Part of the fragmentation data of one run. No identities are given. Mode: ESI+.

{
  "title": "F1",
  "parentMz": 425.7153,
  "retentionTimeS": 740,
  "ms2": [[175.1697, 4], [189.0423, 14], [193.1386, 3], [229.1120, 4], [230.0321, 2], [231.1599, 12], [241.1465, 3], [273.0883, 3], [283.1279, 6], [301.1274, 18], [309.0085, 3], [309.2026, 5], [315.0477, 2], [337.1550, 2], [339.1444, 3], [347.2231, 5], [351.0159, 3], [355.1560, 6], [363.2753, 5], [379.3033, 9], [381.3282, 15], [389.2277, 7], [397.2642, 7], [406.2489, 13], [407.2621, 100], [407.9486, 3], [408.2522, 25], [409.2214, 22]]
}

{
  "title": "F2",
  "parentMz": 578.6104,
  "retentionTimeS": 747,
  "ms2": [[170.8770, 2], [236.0667, 100], [237.0715, 13], [238.0840, 11], [247.9733, 3], [294.1064, 17], [295.0373, 3], [300.9911, 2], [403.2406, 3], [415.2103, 2], [447.0873, 2], [505.3686, 3], [517.1725, 2], [532.2318, 12], [532.4443, 4], [549.3322, 3], [560.3818, 14], [561.4185, 6], [569.7205, 3]]
}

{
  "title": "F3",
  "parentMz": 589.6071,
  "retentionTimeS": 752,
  "ms2": [[253.9595, 49], [261.1469, 42], [310.3344, 36], [319.3346, 38], [331.2421, 52], [339.2093, 40], [360.0844, 46], [371.0379, 33], [393.0919, 38], [406.9299, 33], [409.3340, 33], [421.2076, 41], [429.2116, 36], [461.3809, 36], [470.3344, 52], [470.8351, 90], [483.4297, 56], [533.2417, 36], [545.2943, 62], [547.6160, 47], [553.3455, 100], [567.2407, 34], [571.1472, 99], [571.5125, 56], [576.3344, 43], [578.7101, 89], [579.7405, 41], [580.5987, 69]]
}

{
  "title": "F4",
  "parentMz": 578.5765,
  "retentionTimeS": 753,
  "ms2": [[227.2719, 8], [236.0715, 100], [237.0973, 8], [237.9824, 13], [278.3325, 9], [294.1703, 6], [295.2168, 11], [296.2345, 26], [313.2682, 7], [396.2108, 11], [397.3621, 7], [405.2222, 8], [406.2805, 8], [419.2254, 13], [449.2782, 11], [451.1783, 7], [467.2729, 6], [487.3751, 7], [488.1915, 8], [489.3029, 14], [495.1864, 12], [533.4279, 9], [536.2600, 7], [559.2906, 15], [560.3369, 23], [560.4569, 7], [561.3260, 22], [562.4888, 40]]
}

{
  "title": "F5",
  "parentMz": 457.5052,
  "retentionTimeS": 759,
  "ms2": [[174.9904, 12], [200.1617, 100], [201.1084, 13], [205.0319, 22], [230.1156, 20], [241.0214, 12], [247.1077, 19], [282.3299, 20], [295.2406, 28], [308.9917, 15], [315.1156, 17], [351.2648, 12], [359.2094, 17], [363.0224, 12], [370.3267, 31], [376.1687, 12], [383.2980, 29], [394.2229, 30], [411.2142, 35], [413.2039, 19], [413.4167, 27], [421.1650, 83], [421.3269, 13], [422.1177, 14], [438.4102, 42], [439.3150, 81], [440.3815, 37], [453.3969, 11]]
}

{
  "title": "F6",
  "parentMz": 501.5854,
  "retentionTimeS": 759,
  "ms2": [[202.1465, 18], [236.8339, 28], [262.0842, 18], [329.1467, 24], [333.2410, 15], [337.0532, 17], [341.2209, 66], [361.1471, 32], [414.1155, 18], [415.2818, 13], [418.3138, 20], [420.1160, 13], [421.0854, 87], [424.4287, 22], [425.1821, 12], [439.1244, 40], [443.2923, 24], [453.1779, 25], [456.2061, 16], [457.3637, 42], [462.8365, 17], [465.1015, 19], [472.3028, 16], [482.3605, 100], [483.2402, 15], [483.4935, 37], [484.3525, 29], [485.2677, 14]]
}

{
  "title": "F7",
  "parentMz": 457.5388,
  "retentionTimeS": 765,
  "ms2": [[200.1791, 6], [212.2451, 24], [213.1205, 3], [228.0572, 3], [247.0709, 4], [259.0768, 3], [270.0890, 2], [271.0521, 3], [321.2590, 2], [326.1627, 3], [327.3273, 5], [337.1614, 2], [351.1506, 5], [366.4081, 100], [367.4339, 20], [370.0339, 3], [375.8670, 2], [376.2073, 3], [394.1895, 3], [397.3357, 2], [410.1479, 2], [413.2323, 7], [420.1316, 2], [421.3823, 4], [436.4326, 2], [438.3748, 11], [439.2485, 19], [440.3145, 5]]
}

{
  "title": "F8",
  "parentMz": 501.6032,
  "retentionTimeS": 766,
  "ms2": [[166.0476, 10], [188.0858, 7], [209.9434, 8], [276.9019, 8], [305.0298, 6], [330.2143, 6], [336.1776, 13], [337.0957, 24], [353.1003, 7], [368.7405, 7], [387.1158, 6], [395.1481, 33], [395.6809, 18], [396.1627, 11], [403.1840, 6], [418.3905, 11], [419.0644, 27], [439.2296, 9], [456.3186, 46], [457.3703, 18], [473.4310, 6], [482.3170, 100], [483.2985, 59], [483.4695, 10], [484.3546, 23], [485.1754, 8], [485.3980, 9], [487.3969, 6]]
}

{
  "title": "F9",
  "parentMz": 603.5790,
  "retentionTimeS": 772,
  "ms2": [[255.1156, 51], [264.1826, 32], [271.3043, 37], [319.1060, 44], [334.0678, 43], [341.1780, 44], [355.2194, 40], [365.1824, 31], [393.1559, 56], [394.1783, 35], [411.3062, 77], [473.2969, 47], [480.0248, 32], [483.4206, 37], [489.7805, 37], [501.1771, 36], [519.1821, 43], [534.0943, 44], [541.3343, 31], [545.7070, 49], [557.3943, 45], [559.3199, 55], [560.3350, 30], [567.3193, 32], [583.9661, 39], [584.3353, 100], [585.2222, 42], [586.5174, 49]]
}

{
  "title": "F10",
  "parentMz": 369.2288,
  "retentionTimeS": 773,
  "ms2": [[150.0839, 16], [159.0626, 19], [173.1324, 25], [177.1779, 13], [185.1784, 31], [201.1778, 17], [203.1782, 19], [205.1155, 16], [242.1780, 32], [255.1155, 14], [269.1006, 15], [271.0086, 43], [285.2416, 28], [301.2406, 17], [324.3669, 100], [325.3037, 24], [327.1442, 11], [329.9907, 23], [332.2444, 10], [344.8722, 11], [345.1352, 22], [345.9632, 23], [349.3452, 37], [350.1805, 18], [350.9307, 27], [352.2614, 16], [365.2294, 10], [366.3930, 22]]
}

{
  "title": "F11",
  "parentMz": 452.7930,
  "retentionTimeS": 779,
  "ms2": [[172.1923, 8], [184.2352, 9], [310.3676, 12], [311.3445, 6], [312.3319, 100], [313.3583, 29], [435.3117, 3]]
}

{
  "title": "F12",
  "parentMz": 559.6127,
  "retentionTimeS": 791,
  "ms2": [[239.0187, 4], [265.0585, 3], [391.2423, 3], [439.3323, 100], [440.3175, 24], [441.3289, 4], [455.3191, 5], [471.2067, 2], [479.3177, 28], [480.3461, 6]]
}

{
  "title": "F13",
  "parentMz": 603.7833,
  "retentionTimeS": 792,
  "ms2": [[234.0531, 3], [239.0226, 5], [262.1156, 2], [265.0911, 2], [271.1781, 2], [309.1155, 2], [362.8658, 3], [393.0747, 2], [442.9906, 2], [451.3041, 5], [459.3656, 2], [474.4281, 3], [475.3031, 2], [483.3783, 100], [483.8787, 2], [484.3820, 28], [499.3964, 5], [500.2145, 3], [505.1474, 5], [515.1531, 5], [523.3734, 28], [524.4401, 7], [543.3658, 2], [566.4279, 2], [584.3674, 3], [585.2095, 2]]
}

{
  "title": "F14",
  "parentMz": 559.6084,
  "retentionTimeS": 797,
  "ms2": [[239.0880, 3], [391.3587, 2], [439.3377, 100], [440.3060, 30], [455.3221, 7], [471.2535, 4], [479.3300, 40], [480.3250, 11], [541.2305, 2]]
}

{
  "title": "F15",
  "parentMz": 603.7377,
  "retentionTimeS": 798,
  "ms2": [[265.0247, 2], [439.3696, 2], [483.3850, 100], [484.3080, 31], [485.3823, 5], [499.3473, 4], [523.3176, 23], [524.2922, 7]]
}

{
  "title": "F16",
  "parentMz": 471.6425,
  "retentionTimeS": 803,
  "ms2": [[188.1500, 45], [208.7779, 54], [221.1157, 35], [277.0845, 33], [300.9914, 28], [325.3194, 33], [327.2401, 22], [341.0847, 44], [356.1781, 26], [359.0902, 40], [391.3895, 80], [392.3132, 26], [396.3032, 34], [397.1467, 25], [409.3513, 53], [411.2094, 33], [424.2221, 38], [425.2594, 83], [426.1666, 30], [443.3905, 52], [450.7101, 23], [452.1814, 100], [453.0281, 28], [453.3739, 33], [454.0541, 27], [454.2570, 29], [455.1653, 32], [455.8657, 48]]
}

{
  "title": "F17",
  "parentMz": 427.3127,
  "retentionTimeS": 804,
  "ms2": [[243.1091, 15], [255.0750, 16], [255.8830, 8], [256.1371, 9], [283.1139, 71], [284.1069, 28], [285.0892, 17], [286.1299, 10], [299.1232, 20], [301.1871, 24], [302.1523, 9], [303.1272, 13], [309.1538, 16], [327.0866, 11], [337.2432, 11], [339.2117, 8], [355.2579, 10], [356.1580, 9], [379.3275, 33], [380.2274, 11], [381.2975, 28], [382.2834, 22], [383.2958, 22], [397.3234, 15], [407.2397, 100], [408.2619, 36], [409.2726, 93], [410.4086, 29]]
}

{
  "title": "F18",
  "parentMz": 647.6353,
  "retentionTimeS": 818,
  "ms2": [[483.4161, 2], [527.3701, 100], [528.3551, 32], [529.3936, 3], [543.3939, 3], [567.3767, 13], [611.3876, 4], [628.4662, 4], [629.3120, 5], [630.3729, 4]]
}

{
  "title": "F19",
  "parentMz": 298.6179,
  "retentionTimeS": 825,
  "ms2": [[111.1469, 29], [127.9895, 25], [131.0525, 36], [133.0842, 18], [183.1469, 76], [187.1158, 19], [197.1737, 81], [199.1762, 8], [227.2715, 14], [240.0841, 14], [243.0836, 14], [247.1148, 11], [252.1779, 89], [278.1783, 12], [279.2287, 11], [280.2928, 100], [281.2430, 9]]
}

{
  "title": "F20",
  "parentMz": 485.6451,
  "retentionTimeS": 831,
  "ms2": [[149.1468, 49], [185.2094, 28], [188.0212, 28], [199.0218, 22], [216.1779, 30], [255.1779, 23], [256.1559, 20], [258.2719, 17], [270.1159, 86], [284.1775, 20], [286.9594, 37], [289.1610, 23], [303.1770, 49], [314.3686, 100], [355.8344, 85], [368.3659, 36], [396.1486, 20], [411.1469, 23], [413.2094, 21], [427.2715, 20], [436.4280, 34], [441.3402, 88], [465.4900, 22], [466.2413, 27], [467.3072, 87], [468.3033, 27], [469.2086, 25], [470.0619, 29]]
}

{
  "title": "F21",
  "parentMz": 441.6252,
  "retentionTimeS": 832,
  "ms2": [[133.0652, 23], [137.1136, 47], [145.0256, 23], [147.1093, 24], [169.1153, 22], [173.2073, 30], [177.0530, 21], [191.0677, 28], [196.1470, 34], [202.1214, 18], [205.1158, 36], [215.1112, 50], [233.1001, 24], [235.1280, 54], [281.1145, 20], [285.2086, 19], [287.2322, 42], [301.1635, 20], [309.2495, 22], [315.1857, 31], [316.0477, 30], [380.2724, 18], [398.3663, 27], [400.1781, 18], [412.2665, 22], [421.3923, 60], [422.1584, 21], [423.3512, 100]]
}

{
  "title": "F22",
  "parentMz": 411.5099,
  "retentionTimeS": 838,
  "ms2": [[145.1400, 9], [161.1186, 17], [173.0936, 12], [191.0455, 20], [199.0889, 9], [213.2218, 9], [227.1413, 13], [229.1409, 18], [231.1572, 27], [245.1428, 14], [251.1453, 14], [267.2128, 14], [269.1158, 32], [270.1583, 13], [271.1335, 16], [284.1394, 10], [285.1520, 88], [286.2089, 11], [287.1547, 100], [288.1667, 14], [309.2441, 11], [323.2260, 10], [327.2197, 19], [341.1895, 44], [353.2719, 19], [354.2539, 10], [393.2899, 35], [394.3477, 12]]
}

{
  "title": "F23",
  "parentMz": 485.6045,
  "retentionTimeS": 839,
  "ms2": [[256.1341, 38], [287.2403, 25], [288.1156, 26], [289.0850, 26], [303.1774, 48], [305.0300, 37], [330.0439, 37], [355.2459, 28], [361.0429, 25], [384.2213, 33], [397.3281, 39], [399.2360, 28], [400.7787, 25], [403.3015, 34], [412.3574, 26], [425.9932, 28], [429.1769, 27], [433.0843, 30], [437.7085, 27], [438.2387, 45], [439.3487, 40], [441.1869, 45], [449.2060, 40], [456.9594, 26], [466.3548, 84], [467.3018, 100], [468.2050, 30], [469.3164, 49]]
}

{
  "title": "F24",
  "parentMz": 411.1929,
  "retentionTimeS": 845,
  "ms2": [[133.0878, 13], [161.0535, 6], [187.1011, 6], [189.1042, 15], [215.0715, 6], [217.1175, 9], [227.1942, 6], [229.0890, 9], [243.1435, 6], [257.1662, 12], [267.1953, 7], [269.1430, 15], [282.2000, 7], [283.1367, 27], [284.1278, 8], [285.1607, 100], [286.1462, 23], [287.1895, 13], [297.2010, 6], [311.0988, 7], [321.0687, 6], [325.1547, 11], [339.1847, 22], [340.2471, 7], [341.2415, 6], [353.2658, 10], [391.2955, 11], [393.2376, 11]]
}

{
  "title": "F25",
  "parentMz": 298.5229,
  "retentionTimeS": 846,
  "ms2": [[108.1123, 17], [142.0214, 10], [150.1464, 17], [167.1781, 30], [184.1780, 28], [185.1439, 100], [187.1465, 9], [199.1949, 29], [200.2091, 25], [203.1470, 12], [205.8342, 24], [215.0435, 29], [217.1473, 28], [219.1157, 9], [225.1145, 21], [226.1028, 90], [227.2406, 10], [231.2410, 11], [236.1467, 11], [251.0531, 18], [253.0839, 11], [261.2393, 27], [278.0237, 10], [278.8791, 20], [279.2039, 85], [280.2592, 77], [282.0842, 26], [284.2134, 34]]
}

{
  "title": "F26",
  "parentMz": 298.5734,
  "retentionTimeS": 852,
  "ms2": [[173.1020, 91], [205.0742, 4], [218.0843, 64], [220.1453, 18], [225.0218, 100], [226.0170, 11], [229.1158, 24], [242.2091, 39], [261.3039, 32], [268.3040, 68], [280.0844, 42], [281.0521, 29]]
}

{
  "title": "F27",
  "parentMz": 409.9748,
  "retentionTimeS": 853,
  "ms2": [[161.2038, 13], [163.0901, 14], [189.0068, 27], [199.0607, 14], [227.1086, 13], [231.1722, 12], [242.9821, 12], [265.1220, 14], [267.1661, 28], [269.1572, 23], [282.2824, 10], [283.1234, 29], [284.1571, 12], [285.1143, 100], [286.1520, 24], [287.1667, 26], [309.1818, 11], [339.1237, 27], [341.2833, 12], [351.1634, 11], [353.1401, 13], [363.2909, 11], [364.3044, 12], [366.9754, 19], [369.2496, 16], [391.2597, 59], [392.2181, 15], [393.3093, 19]]
}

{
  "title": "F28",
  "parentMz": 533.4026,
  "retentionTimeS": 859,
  "ms2": [[195.0413, 42], [251.0691, 39], [303.1635, 18], [339.3188, 14], [345.2447, 10], [371.1325, 9], [372.2273, 57], [373.2669, 25], [388.2788, 33], [389.3017, 8], [393.3078, 12], [400.3037, 10], [414.2497, 8], [415.2902, 31], [416.1669, 9], [418.2088, 8], [431.3065, 100], [432.2862, 22], [465.2037, 10], [473.2646, 15], [475.2794, 15], [487.2433, 8], [488.3448, 10], [489.2008, 12], [514.3411, 10], [515.3348, 18], [516.2271, 12], [531.3064, 67]]
}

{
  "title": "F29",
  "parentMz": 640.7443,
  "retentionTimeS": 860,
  "ms2": [[255.2462, 8], [283.2276, 100], [284.2220, 14], [311.2825, 14], [312.1356, 5], [411.1880, 6], [413.3331, 5], [493.2570, 4], [513.2649, 5], [553.3143, 4], [554.2800, 5], [555.1736, 5], [558.3514, 5], [579.2125, 6], [593.2105, 5], [599.2976, 6], [620.4839, 9], [621.2935, 18], [622.3377, 12], [623.3047, 9], [629.8704, 5], [631.2495, 5], [631.7198, 11], [633.5216, 5], [635.2775, 6], [635.5679, 6], [637.4587, 15], [638.4972, 12]]
}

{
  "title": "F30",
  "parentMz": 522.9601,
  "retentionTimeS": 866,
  "ms2": [[268.2896, 3], [270.3221, 76], [271.2950, 16], [296.3264, 4], [298.3243, 100], [299.3144, 8], [351.0854, 2]]
}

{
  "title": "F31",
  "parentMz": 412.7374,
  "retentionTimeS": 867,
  "ms2": [[171.0139, 4], [173.1954, 4], [189.0093, 4], [199.1081, 4], [213.1121, 5], [217.1246, 8], [227.0860, 4], [259.1866, 4], [268.0901, 7], [269.0972, 9], [270.1182, 6], [285.3014, 5], [295.2085, 5], [297.2425, 6], [301.0818, 24], [309.1115, 5], [312.2523, 4], [323.2513, 4], [329.0602, 5], [335.1317, 4], [335.3135, 7], [341.3087, 4], [375.2642, 5], [376.3965, 4], [393.2553, 100], [394.2871, 27], [395.2792, 5], [396.3546, 4]]
}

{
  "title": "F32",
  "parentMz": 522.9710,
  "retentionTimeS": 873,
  "ms2": [[270.2926, 100], [271.3353, 11], [297.2394, 4], [298.3355, 91], [299.2973, 26], [321.2089, 4], [322.2332, 7], [350.2321, 4], [351.1576, 6], [352.3043, 4], [367.1640, 5], [379.1327, 4], [393.2192, 4], [395.2549, 5], [407.2842, 7], [419.3957, 4], [421.3737, 4], [452.2450, 4], [461.2832, 6], [465.2848, 16], [475.3676, 5], [477.2722, 9], [478.2405, 7], [503.3073, 4], [504.1984, 4], [504.5833, 6], [505.2934, 7], [506.2178, 5]]
}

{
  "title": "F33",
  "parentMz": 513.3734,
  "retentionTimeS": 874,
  "ms2": [[213.0975, 4], [242.1298, 3], [249.1638, 3], [273.1973, 3], [307.3326, 3], [327.1357, 11], [339.2496, 2], [343.3557, 3], [372.2492, 3], [410.1474, 2], [413.1712, 3], [429.4369, 3], [443.3448, 4], [445.3183, 2], [453.3917, 4], [457.3929, 3], [467.2731, 3], [473.2450, 3], [475.3968, 5], [477.3916, 3], [479.4104, 17], [493.3585, 5], [494.4215, 8], [495.0036, 7], [495.3366, 18], [496.3036, 9], [497.3935, 5], [511.2025, 100]]
}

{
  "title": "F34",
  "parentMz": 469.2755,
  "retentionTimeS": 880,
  "ms2": [[173.9906, 7], [176.8033, 7], [217.1751, 15], [242.9591, 9], [253.2311, 8], [253.9281, 8], [267.1155, 7], [279.1046, 7], [283.0868, 15], [284.3344, 6], [305.0977, 9], [313.0830, 10], [331.1468, 8], [343.1418, 7], [358.1157, 7], [382.2823, 8], [404.3967, 6], [413.0744, 10], [424.3353, 11], [425.2646, 14], [427.0670, 18], [443.6638, 8], [449.9722, 8], [450.4308, 14], [451.2418, 36], [453.2427, 7], [461.2092, 6], [467.1740, 100]]
}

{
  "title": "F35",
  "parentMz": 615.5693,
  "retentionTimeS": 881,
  "ms2": [[305.1709, 5], [335.1963, 8], [356.0220, 17], [357.0254, 13], [357.9689, 11], [359.1411, 11], [369.1487, 4], [389.2177, 6], [397.2028, 4], [415.1596, 17], [487.4154, 5], [488.3973, 9], [513.3914, 4], [515.3263, 4], [548.8987, 4], [557.4001, 100], [558.4017, 30], [559.3676, 7], [571.4583, 7], [573.2653, 4], [575.3374, 4], [579.3104, 9], [595.3991, 41], [596.4413, 34], [597.3586, 15], [598.3859, 9], [599.3842, 16], [613.4344, 25]]
}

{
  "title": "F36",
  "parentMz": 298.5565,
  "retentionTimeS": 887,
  "ms2": [[130.1107, 26], [239.0091, 16], [252.9304, 100], [269.0839, 46], [281.3021, 28]]
}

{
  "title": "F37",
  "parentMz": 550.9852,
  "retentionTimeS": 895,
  "ms2": [[263.0531, 3], [271.1831, 2], [296.2965, 3], [298.3322, 100], [299.3066, 25], [313.2852, 4], [316.1945, 2], [335.2470, 2], [377.2487, 4], [380.3344, 3], [381.1970, 3], [392.0535, 2], [393.1394, 3], [428.4052, 2], [441.2440, 2], [455.4284, 2], [505.3340, 8], [531.3298, 4], [532.5597, 3], [533.3062, 13], [534.0883, 3], [535.4171, 20]]
}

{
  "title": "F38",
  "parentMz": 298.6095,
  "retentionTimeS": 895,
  "ms2": [[127.0136, 19], [131.0129, 100], [224.0236, 25], [252.7402, 43], [253.0872, 62], [255.1469, 27], [268.2499, 92], [280.1865, 97]]
}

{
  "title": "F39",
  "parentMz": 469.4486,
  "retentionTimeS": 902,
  "ms2": [[175.1583, 5], [197.0308, 6], [213.0532, 4], [229.1244, 8], [239.0684, 6], [240.1863, 4], [271.2432, 4], [272.1794, 4], [283.1227, 8], [295.1784, 6], [315.1161, 5], [349.1387, 5], [354.9996, 5], [368.2878, 4], [383.0309, 5], [385.1978, 11], [394.3695, 4], [397.3159, 4], [409.1902, 5], [422.2280, 9], [423.2624, 6], [449.9290, 8], [450.2583, 7], [451.3014, 44], [452.3842, 13], [453.3847, 8], [467.1512, 100], [467.3240, 19]]
}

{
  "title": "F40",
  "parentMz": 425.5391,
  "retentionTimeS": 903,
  "ms2": [[167.1630, 11], [184.1447, 10], [187.1025, 10], [196.8870, 12], [239.1925, 14], [244.2404, 9], [273.1393, 9], [281.0218, 12], [283.0863, 19], [297.1193, 22], [298.2929, 9], [301.0925, 17], [313.0617, 14], [315.1059, 21], [321.0399, 10], [322.3104, 10], [327.1779, 11], [352.2935, 10], [365.1209, 34], [367.2343, 34], [369.3533, 10], [380.1689, 15], [389.1677, 13], [406.0476, 17], [406.3101, 27], [406.7002, 19], [407.3143, 100], [408.2576, 40]]
}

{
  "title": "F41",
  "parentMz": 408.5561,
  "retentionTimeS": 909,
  "ms2": [[198.1022, 6], [213.1025, 6], [226.1581, 28], [227.1777, 7], [240.1272, 17], [241.0559, 6], [242.1840, 11], [254.1297, 4], [255.1056, 5], [268.1499, 36], [269.1393, 6], [284.1686, 5], [308.2558, 11], [310.2453, 6], [322.2708, 11], [336.2682, 5], [350.2585, 86], [351.2467, 36], [352.1453, 6], [364.3008, 34], [365.2796, 12], [366.2687, 100], [367.2976, 30], [368.2399, 4], [380.2468, 37], [381.2345, 7], [390.2822, 37], [391.3003, 14]]
}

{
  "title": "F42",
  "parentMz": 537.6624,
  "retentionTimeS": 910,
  "ms2": [[197.0559, 12], [212.9887, 10], [255.0927, 100], [256.0920, 19], [257.0218, 18], [285.0217, 12], [331.1055, 10], [364.1720, 11], [377.2274, 10], [401.2907, 52], [402.7255, 13], [409.1902, 9], [421.2397, 10], [425.1649, 26], [457.1445, 12], [471.3604, 22], [477.3684, 10], [479.4289, 14], [491.3322, 29], [493.1818, 23], [494.2868, 15], [497.2430, 16], [499.3939, 10], [503.3544, 10], [518.3284, 25], [519.3419, 36], [520.3743, 22], [521.3102, 12]]
}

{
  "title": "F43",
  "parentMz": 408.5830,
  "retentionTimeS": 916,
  "ms2": [[195.0459, 10], [226.1388, 33], [240.1507, 28], [241.1625, 9], [265.2233, 9], [266.1602, 10], [267.2459, 10], [268.1454, 31], [281.1696, 10], [282.1711, 10], [283.2074, 14], [284.1326, 10], [294.1147, 15], [308.2432, 12], [322.2510, 18], [350.2620, 100], [351.2696, 34], [359.3732, 9], [363.2081, 44], [364.2571, 36], [365.2786, 16], [366.2895, 96], [367.2588, 26], [380.3513, 30], [381.2543, 9], [390.3376, 38], [391.0851, 9], [391.2943, 28]]
}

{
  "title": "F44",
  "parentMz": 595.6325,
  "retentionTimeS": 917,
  "ms2": [[213.0313, 2], [215.1298, 2], [255.1560, 31], [256.0927, 3], [271.0945, 17], [313.1784, 100], [314.1577, 12], [315.1373, 2], [483.3159, 3], [495.1698, 2], [505.3178, 2], [509.1831, 4], [523.2023, 2], [537.0951, 3], [551.2994, 4], [552.1623, 2], [577.2476, 9], [578.2581, 3], [585.7460, 2]]
}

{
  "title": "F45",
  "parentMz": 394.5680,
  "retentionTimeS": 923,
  "ms2": [[134.1233, 100], [135.0876, 8], [173.1187, 2], [252.1457, 4], [282.2231, 9], [308.2195, 4], [322.2350, 25], [323.2173, 38], [324.1223, 4]]
}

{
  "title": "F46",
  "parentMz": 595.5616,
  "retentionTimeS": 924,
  "ms2": [[255.0778, 24], [256.1540, 3], [261.1780, 4], [271.1227, 22], [273.1170, 4], [298.2064, 5], [311.2438, 5], [313.1608, 100], [314.2223, 10], [315.0098, 4], [317.1022, 7], [331.0471, 6], [333.1793, 4], [343.2704, 4], [380.2405, 4], [443.4590, 3], [469.2097, 7], [471.0900, 4], [509.2065, 4], [510.7410, 3], [511.1820, 5], [514.4348, 4], [521.3967, 3], [534.4146, 3], [549.9282, 5], [577.1219, 8], [577.4244, 4], [578.4153, 5]]
}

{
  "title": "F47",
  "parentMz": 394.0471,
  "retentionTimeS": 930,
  "ms2": [[134.1460, 8], [181.0403, 4], [183.1350, 4], [195.0314, 3], [199.1038, 12], [211.1151, 8], [213.1458, 2], [225.1000, 4], [227.1050, 5], [235.1020, 4], [239.0860, 3], [251.1378, 8], [253.0856, 4], [265.1506, 5], [267.1095, 25], [268.1530, 100], [269.1310, 44], [270.1461, 7], [283.2213, 9], [291.1804, 4], [293.2043, 3], [297.1546, 4], [309.2128, 9], [323.2462, 5], [335.2512, 12], [336.2598, 5], [375.2605, 7], [376.3035, 2]]
}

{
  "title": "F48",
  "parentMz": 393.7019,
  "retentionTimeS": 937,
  "ms2": [[134.1344, 16], [157.0962, 4], [171.0533, 2], [183.1076, 2], [199.0872, 6], [211.1122, 5], [213.0771, 5], [224.0876, 3], [225.2067, 3], [227.1999, 4], [239.2525, 3], [241.1086, 3], [251.1363, 8], [253.1752, 4], [265.1985, 3], [267.1699, 16], [268.1266, 100], [269.1652, 36], [270.1681, 3], [283.1699, 3], [291.1944, 4], [297.2513, 5], [309.1777, 4], [322.2315, 9], [323.2417, 10], [335.2416, 14], [336.1666, 3], [375.2672, 5]]
}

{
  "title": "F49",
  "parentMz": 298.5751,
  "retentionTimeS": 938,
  "ms2": [[212.2095, 26], [212.9856, 10], [268.1158, 100], [270.4282, 31], [279.4581, 11]]
}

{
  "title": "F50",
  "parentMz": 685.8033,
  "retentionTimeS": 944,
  "ms2": [[365.4281, 43], [367.1468, 36], [371.1344, 44], [372.3969, 35], [388.2404, 36], [390.8968, 58], [429.2405, 70], [430.7093, 40], [431.2718, 34], [435.2223, 47], [513.3345, 52], [515.2094, 58], [515.4668, 42], [531.3609, 46], [532.2717, 57], [537.2095, 73], [585.1780, 54], [597.2869, 34], [599.1652, 100], [601.0258, 37], [611.1808, 71], [612.3890, 40], [613.4905, 30], [614.2719, 43], [638.5972, 52], [639.3342, 52], [666.4583, 60], [683.4211, 67]]
}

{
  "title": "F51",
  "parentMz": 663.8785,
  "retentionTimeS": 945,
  "ms2": [[495.2471, 26], [496.2366, 14], [497.2129, 3], [551.2994, 78], [552.2869, 32], [553.2399, 6], [607.2944, 100], [607.7402, 2], [608.3307, 27], [609.2889, 5]]
}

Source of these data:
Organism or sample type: Fungi
Instrument: amaZon X
Preparation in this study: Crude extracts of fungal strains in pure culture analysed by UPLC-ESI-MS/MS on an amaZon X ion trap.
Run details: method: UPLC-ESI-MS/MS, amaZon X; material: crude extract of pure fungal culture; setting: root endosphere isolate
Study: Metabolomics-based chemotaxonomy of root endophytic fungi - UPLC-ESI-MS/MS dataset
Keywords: Endophytes, Fungi
